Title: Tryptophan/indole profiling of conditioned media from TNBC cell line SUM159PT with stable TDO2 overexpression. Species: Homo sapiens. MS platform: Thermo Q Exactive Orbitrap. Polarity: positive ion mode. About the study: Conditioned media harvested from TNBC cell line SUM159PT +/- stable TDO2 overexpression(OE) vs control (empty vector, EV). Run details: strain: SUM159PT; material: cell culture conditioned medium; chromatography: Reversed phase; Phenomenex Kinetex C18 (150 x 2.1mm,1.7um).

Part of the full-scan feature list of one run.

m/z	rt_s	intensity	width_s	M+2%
97.991	103	4.3e5	9	-
287.080	103	2.0e5	1	-
186.981	103	1.9e5	6	-
173.081	103	1.6e5	2	-
157.988	103	1.4e5	10	-
173.030	103	1.3e5	9	-
233.183	103	1.2e5	1	-
152.995	103	1.1e5	11	-
267.180	103	1.0e5	1	-
178.991	103	9.8e4	9	-
140.991	103	8.8e4	12	-
194.975	103	6.1e4	12	-
150.996	103	5.9e4	8	-
79.042	103	5.5e4	4	-
538.359	103	6.3e5	1	-
564.358	103	5.0e5	1	-
115.088	103	3.7e5	1	-
257.099	103	3.1e5	1	-
159.084	103	3.0e5	4	-
195.087	103	3.0e5	1	-
138.063	103	2.7e5	1	-
91.504	103	2.4e5	10	-
124.087	103	1.9e5	9	-
190.979	103	1.8e5	9	-
98.014	103	1.6e5	52	-
199.029	103	1.5e5	15	-
195.993	103	1.5e5	11	-
394.197	103	1.5e5	1	-
171.034	103	1.4e5	8	-
143.981	103	9.3e4	11	-
189.148	103	9.1e4	2	-
157.994	103	9.1e4	11	-
97.065	103	8.0e4	5	-
73.532	103	7.8e4	9	-
98.961	103	6.8e4	12	-
201.232	103	5.0e4	2	-
395.215	103	4.6e5	1	-
155.118	103	3.8e5	1	-
156.081	103	3.1e5	1	-
268.190	103	3.0e5	2	-
